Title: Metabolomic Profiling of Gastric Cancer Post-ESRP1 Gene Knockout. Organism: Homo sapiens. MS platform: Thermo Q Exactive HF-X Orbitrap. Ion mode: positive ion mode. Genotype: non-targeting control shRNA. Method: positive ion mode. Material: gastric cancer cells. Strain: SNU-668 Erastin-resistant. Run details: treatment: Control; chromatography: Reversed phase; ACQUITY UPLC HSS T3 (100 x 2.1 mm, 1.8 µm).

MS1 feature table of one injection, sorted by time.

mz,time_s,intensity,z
745.7123,268,1.1e6,3
145.0344,269,2.0e6,-
89.5453,269,1.0e6,-
100.0246,269,1.2e7,-
74.0328,269,3.0e6,-
792.4094,269,1.1e6,-
678.9222,269,7.5e5,-
102.0916,269,1.2e7,-
95.0442,269,1.2e7,-
88.0761,269,6.8e6,-
646.7689,269,1.1e6,-
88.1125,270,8.0e6,-
791.9093,270,1.2e6,-
125.0961,270,7.9e5,-
646.6262,271,1.1e6,-
709.7907,271,9.0e5,-
993.7044,271,7.4e5,-
114.0735,271,9.0e6,-
186.1486,271,3.0e6,-
231.2064,271,9.4e5,-
103.1120,272,7.7e6,-
445.2867,272,9.3e5,-
828.5902,272,9.0e5,-
83.5363,272,1.2e7,-
144.0686,272,2.5e6,-
677.6372,272,1.1e6,-
565.9231,272,9.2e5,-
71.0296,273,2.6e6,-
790.4091,273,1.2e6,-
74.0327,274,3.6e6,-
238.1069,274,1.7e6,-
95.0493,274,8.5e5,-
280.2628,274,2.8e6,1
566.4263,274,2.6e6,1
150.0265,274,1.3e6,-
565.7989,274,1.2e6,-
70.0131,274,7.5e5,-
132.1018,275,7.9e6,-
679.2083,275,8.5e5,-
593.1829,275,8.8e5,-
102.0916,276,1.2e7,-
84.0952,276,2.4e6,-
304.2111,276,9.0e5,-
114.0735,276,8.2e6,-
467.3002,276,1.4e6,-
83.5363,276,1.2e7,-
100.0246,276,1.2e7,-
711.9077,276,9.8e5,2
542.0380,276,9.5e5,-
592.9321,277,9.2e5,-
102.0916,278,1.1e7,-
88.1125,278,8.2e6,-
103.1120,278,7.7e6,-
439.7158,278,1.4e6,2
300.8026,278,7.5e5,-
84.0785,279,2.5e6,-
309.1259,279,9.7e6,1
82.0142,280,1.1e7,-
489.3130,280,1.2e6,-
194.1173,280,1.1e6,-
114.0735,280,9.3e6,-
710.0769,280,1.2e6,-
94.0653,280,1.2e6,-
88.0761,281,6.6e6,-
353.1156,282,3.4e6,1
730.1289,282,1.2e6,-
729.8781,282,7.6e5,2
104.0610,283,1.9e6,-
132.1018,284,8.7e6,-
339.2369,284,4.8e6,-
511.3254,284,1.2e6,2
377.1926,284,9.3e5,-
356.2633,284,5.1e6,-
122.0965,284,8.0e5,-
100.0246,284,1.3e7,-
84.0956,284,2.2e6,-
94.0649,284,1.2e6,-
118.0350,285,1.5e6,-
282.2785,286,1.3e7,-
361.2187,286,5.4e6,1
533.3388,286,8.8e5,-
82.0142,286,1.2e7,-
559.3438,286,1.4e6,1
357.2667,286,1.0e6,-
340.2403,286,9.0e5,-
114.0735,287,8.8e6,-
204.1050,287,4.8e6,1
82.5235,287,8.1e5,-
100.0246,288,1.1e7,-
132.1018,288,8.1e6,-
283.2818,288,2.7e6,-
102.0916,288,1.1e7,-
542.2890,288,1.2e6,-
790.5761,288,9.0e5,-
88.0761,289,6.5e6,-
555.8535,289,8.0e5,-
83.5363,289,1.3e7,-
163.1327,289,2.7e6,-
185.1145,289,1.8e6,-
828.2551,289,7.7e5,-
100.0247,290,1.2e7,-
82.0142,290,1.1e7,-
193.6542,290,1.0e6,-
88.1125,290,8.6e6,-
114.0735,291,8.7e6,-
303.1727,291,4.8e6,1
777.4268,291,9.7e5,2
792.2431,291,8.3e5,-
577.3653,292,9.3e5,-
100.0246,292,1.3e7,-
82.0142,292,1.3e7,-
88.1125,292,9.7e6,-
81.0533,292,2.2e6,-
327.0073,292,8.5e5,-
102.0916,293,1.3e7,-
103.1120,293,8.1e6,-
100.0247,294,1.3e7,-
476.2341,294,2.2e6,2
94.0490,294,7.5e5,-
383.2628,294,9.3e5,-
790.2416,295,8.1e5,-
405.2450,295,1.9e6,-
599.3773,295,9.6e5,-
266.1953,296,2.0e6,-
828.0873,296,8.6e5,-
82.0142,297,1.2e7,1
333.2009,297,1.7e6,-
111.0122,297,1.1e6,-
88.0761,298,6.4e6,-
94.0653,298,1.2e6,-
74.0328,298,4.6e6,-
103.1120,298,8.3e6,-
82.5238,298,7.5e5,-
141.0507,299,3.0e6,-
355.0621,299,1.4e6,-
84.0842,300,2.0e6,-
129.0200,301,4.2e6,-
144.0686,301,2.8e6,-
84.0780,301,2.4e6,-
82.0142,301,1.3e7,-
151.0279,302,8.5e5,-
102.0917,303,1.4e7,-
103.1120,303,8.3e6,-
464.2979,303,9.0e5,-
291.2425,304,1.4e6,-
94.0654,304,1.1e6,-
574.2672,304,9.7e5,-
585.2518,304,1.3e6,2
111.0393,304,7.6e5,-
136.0009,305,8.6e5,-
218.9833,305,1.6e6,-
83.5363,306,1.4e7,-
89.5453,306,9.3e5,-
82.5519,306,8.0e5,-
88.1125,307,1.0e7,-
493.9833,307,9.2e5,-
84.0784,307,2.0e6,-
94.0285,307,1.0e6,-
398.6630,307,9.1e5,-
82.0143,308,1.3e7,-
103.1120,308,8.1e6,-
227.1540,308,7.5e5,-
143.1065,308,7.6e5,-
138.0273,309,3.9e6,-
146.0297,309,1.8e6,-
167.0126,310,2.1e6,-
74.0969,310,9.5e5,-
323.2166,311,2.8e6,-
522.9997,311,7.9e5,-
83.5363,312,1.4e7,-
242.0574,312,1.4e6,-
101.0451,312,1.2e6,-
170.0745,313,8.0e5,-
82.5512,313,9.1e5,-
398.2045,313,7.8e5,-
552.3499,313,9.2e5,-
102.0916,314,1.3e7,-
102.0342,314,2.0e6,-
333.2010,314,1.2e6,-
238.0891,314,6.2e6,1
88.1125,315,1.1e7,-
567.0261,315,1.7e6,3
171.1489,315,7.9e6,1
89.0713,315,1.1e6,-
103.1120,317,8.3e6,-
94.0287,317,1.2e6,-
94.0654,317,1.0e6,-
104.0613,317,2.3e6,-
151.0005,317,9.9e5,-
170.0571,317,8.6e5,-
82.5346,317,7.6e5,-
85.0874,318,7.4e5,-
252.1074,319,1.2e6,-
102.0916,319,1.4e7,-
111.0393,320,8.3e5,-
89.0601,320,7.8e5,-
104.0610,320,2.7e6,-
210.1279,320,1.5e6,-
180.0449,320,1.4e6,-
119.9877,320,1.2e6,-
102.0222,321,2.2e6,-
233.9677,321,1.0e6,-
72.0284,321,8.2e5,-
186.0435,321,1.5e6,-
113.0762,321,7.6e5,-
200.1642,322,1.6e6,-
100.0503,322,1.1e6,-
140.0555,322,5.4e6,-
71.0296,322,2.8e6,-
210.6291,322,8.7e5,-
291.0071,322,8.3e5,-
103.0546,322,7.4e5,-
397.2787,323,6.6e6,1
435.2345,323,2.3e6,-
117.0398,323,2.1e6,-
419.2605,323,1.0e7,1
74.0327,323,5.3e6,-
174.1851,323,1.2e6,-
155.0814,323,1.0e6,-
91.0577,324,1.5e6,-
94.0649,324,1.2e6,-
262.0312,324,9.6e5,-
140.0248,324,9.2e5,-
140.0555,324,5.8e6,-
82.5515,325,9.4e5,-
85.0874,325,7.6e5,-
102.0916,325,1.3e7,-
149.0477,325,1.4e6,-
104.0611,326,3.1e6,-
306.2632,326,2.6e6,-
88.1125,326,1.2e7,-
84.0670,326,2.5e6,-
317.1886,327,7.0e6,1
170.0628,327,1.8e6,-
463.2865,327,1.0e6,-
84.0841,328,2.2e6,-
74.0328,328,4.4e6,-
129.0226,328,1.3e6,-
147.0500,329,8.3e6,-
114.0735,329,7.8e6,-
117.9906,329,2.4e6,-
113.0762,329,9.4e5,-
188.0708,329,8.3e5,-
145.0093,330,8.1e5,-
88.1125,330,1.3e7,-
130.0168,330,5.0e6,-
152.0321,330,9.4e5,-
92.0432,330,9.2e5,-
104.0610,331,2.8e6,-
91.0451,331,2.7e6,-
275.1188,331,1.9e6,-
301.1403,331,9.3e5,-
100.0247,331,1.3e7,-
103.1120,331,9.2e6,-
245.1355,331,9.3e5,-
70.0132,331,8.4e5,-
112.5660,333,7.4e5,-
74.0340,333,2.8e6,-
136.0215,333,1.3e6,-
88.1125,334,1.3e7,-
83.0860,334,6.4e6,1
84.0380,334,1.7e6,-
329.0044,334,1.2e6,-
134.0712,334,9.9e5,-
170.0592,334,9.8e5,-
113.1075,334,8.3e5,-
267.0124,334,2.3e6,-
95.5428,335,7.9e5,-
287.0453,335,7.9e5,-
128.1434,335,7.7e5,-
243.0002,335,1.4e6,-
207.1074,335,1.1e6,-
263.0275,335,9.6e5,-
223.0922,335,7.6e5,-
161.0379,336,7.6e5,-
100.0247,336,1.3e7,-
416.1704,336,1.1e6,3
170.0574,336,1.0e6,-
82.5346,336,8.9e5,-
635.2360,336,8.0e5,2
612.2664,336,9.9e6,2
623.2517,336,2.9e6,2
159.0168,336,2.6e6,-
84.0783,336,2.3e6,-
151.0280,336,1.1e6,-
634.2361,336,8.4e5,-
152.0386,337,5.9e6,-
103.0506,337,3.2e6,-
84.0954,337,2.8e6,-
190.0976,337,2.0e6,-
102.5530,337,2.0e6,-
153.0392,337,1.8e6,-
596.2523,337,9.3e5,3
162.0792,337,9.1e5,-
130.0405,337,7.8e5,-
84.0840,337,2.4e6,-
186.0609,337,1.4e6,-
151.0691,337,1.0e6,-
86.0879,337,8.3e5,-
79.0421,337,8.0e5,-
398.2045,337,7.7e5,-
114.5585,337,7.5e5,-
83.0477,338,1.1e6,-
151.0420,338,1.1e6,-
170.0745,338,9.7e5,-
278.0118,338,8.5e5,-
284.0459,338,1.1e7,-
241.9991,338,4.3e6,-
276.0144,338,4.0e6,-
303.0768,338,3.8e6,-
116.1435,338,3.5e6,-
286.0431,338,2.9e6,-
261.0300,338,2.8e6,-
103.1313,338,2.7e6,-
119.0554,338,1.9e6,-
187.0813,338,1.5e6,-
99.9803,338,1.3e6,-
243.0197,338,1.3e6,-
130.5220,338,1.0e6,-
72.0284,338,8.4e5,-
84.0891,338,7.5e5,-
112.0064,339,4.3e6,-
168.0504,339,2.6e6,-
84.0664,339,2.3e6,-
243.9967,339,1.4e6,-
151.0417,339,1.0e6,-
130.0738,339,9.4e5,-
171.0662,339,1.3e7,-
141.0508,339,4.4e6,-
115.0115,339,1.6e6,-
143.0719,340,4.0e6,-
171.0700,340,3.7e6,-
256.9835,340,2.5e6,-
161.0140,340,1.4e6,-
99.0294,340,1.3e6,-
190.0741,340,1.2e6,-
143.0483,340,8.9e5,-
183.0334,340,8.5e5,-
166.0643,340,7.5e5,-
100.0246,340,1.3e7,-
141.0063,340,9.1e6,-
114.0735,340,7.6e6,-
124.0412,340,6.7e6,-
74.5311,340,6.4e6,-
169.0456,340,5.7e6,-
160.0817,340,4.8e6,-
161.1019,340,3.1e6,-
178.0477,340,2.7e6,-
83.0151,340,2.2e6,-
143.0747,340,1.6e6,-
303.1771,340,1.6e6,-
148.0508,340,1.5e6,-
295.0453,340,1.4e6,-
131.0373,340,1.0e6,-
159.0558,340,8.3e5,-
735.1811,340,7.5e5,-
282.0052,340,7.5e5,-
265.0150,341,6.9e6,-
254.9863,341,4.4e6,-
92.0529,341,2.5e6,-
293.0480,341,2.3e6,-
139.5272,341,1.7e6,-
231.9704,341,1.7e6,-
204.1261,341,1.7e6,-
305.0743,341,1.3e6,-
231.1250,341,1.3e6,-
142.0531,341,1.0e6,-
139.0281,341,9.2e5,-
170.0253,341,8.1e5,-
248.9519,341,7.7e5,-
188.0765,341,5.8e6,-
74.0328,341,5.3e6,-
104.0610,341,3.4e6,-
154.0360,341,1.4e6,-
129.0396,342,5.3e6,-
91.5427,342,5.3e6,-
111.0097,342,4.3e6,-
223.9886,342,2.6e6,1
101.0254,342,2.0e6,-
158.0661,342,1.0e6,-
277.0157,342,1.0e6,-
251.0011,342,9.9e5,-
89.5072,342,9.8e5,-
294.0492,342,8.6e5,-
138.0273,342,5.4e6,-
104.5596,342,4.6e6,-
191.0945,342,3.2e6,-
331.2161,342,2.7e6,-
213.0900,342,2.2e6,-
184.0983,342,1.4e6,-
200.9728,342,9.3e5,-
264.9894,342,8.7e5,-
144.0687,343,4.2e6,-
285.0470,343,3.2e6,-
172.0698,343,2.2e6,-
94.0284,343,1.5e6,-
150.1124,343,1.3e6,-
82.5236,343,1.1e6,-
151.0007,343,1.0e6,-
92.5416,343,9.6e5,-
